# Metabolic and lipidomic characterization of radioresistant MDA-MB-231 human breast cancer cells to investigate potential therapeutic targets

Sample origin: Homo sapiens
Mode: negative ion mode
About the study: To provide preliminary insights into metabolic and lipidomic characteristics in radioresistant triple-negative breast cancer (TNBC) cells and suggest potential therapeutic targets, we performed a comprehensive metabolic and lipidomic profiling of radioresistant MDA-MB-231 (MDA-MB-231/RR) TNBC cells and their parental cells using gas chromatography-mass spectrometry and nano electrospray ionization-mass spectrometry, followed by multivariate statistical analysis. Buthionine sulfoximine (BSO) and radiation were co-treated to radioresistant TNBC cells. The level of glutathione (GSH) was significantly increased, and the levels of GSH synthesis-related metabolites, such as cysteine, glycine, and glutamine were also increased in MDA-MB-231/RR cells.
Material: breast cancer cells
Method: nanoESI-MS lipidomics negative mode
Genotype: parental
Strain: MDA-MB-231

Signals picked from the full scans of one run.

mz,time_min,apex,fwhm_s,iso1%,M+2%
586.9,1.66,9.9e3,2,-,-
608.7,1.66,7.0e3,2,-,-
561.1,1.66,8.4e3,3,-,-
585.8,1.67,8.0e3,3,-,-
609.0,1.67,8.1e3,15,-,-
509.1,1.67,6.8e3,3,-,-
537.2,1.67,1.5e4,3,-,-
535.3,1.67,1.1e4,1,-,-
564.1,1.68,1.3e4,9,-,-
787.9,1.68,8.2e3,8,-,-
760.0,1.68,8.1e3,3,-,-
562.4,1.68,1.3e4,3,-,-
535.2,1.68,1.2e4,12,-,-
807.6,1.68,6.6e3,8,-,-
559.3,1.68,7.9e3,2,-,-
587.1,1.69,9.5e3,1,-,-
539.1,1.69,7.0e3,5,-,-
786.0,1.69,1.4e4,6,-,-
587.1,1.69,1.0e4,6,-,-
585.2,1.69,1.6e4,4,-,-
560.8,1.69,9.0e3,5,-,-
559.0,1.69,8.0e3,10,-,-
608.8,1.69,7.5e3,3,-,-
563.3,1.69,1.8e4,1,-,-
788.4,1.69,1.2e4,11,47,-
594.2,1.69,1.0e4,5,-,-
582.8,1.69,6.9e3,6,-,-
787.4,1.70,8.4e3,9,-,-
566.0,1.70,7.5e3,6,-,-
835.5,1.70,6.5e3,12,47,-
565.2,1.71,1.3e4,2,55,-
584.3,1.71,7.9e3,1,-,-
760.5,1.72,9.1e3,7,-,-
559.3,1.72,6.5e3,2,-,-
586.3,1.72,8.6e3,9,-,-
561.1,1.72,8.5e3,6,-,-
760.2,1.72,9.0e3,1,-,-
559.0,1.72,7.2e3,4,-,-
584.4,1.73,1.2e4,1,-,-
564.0,1.73,1.2e4,4,-,-
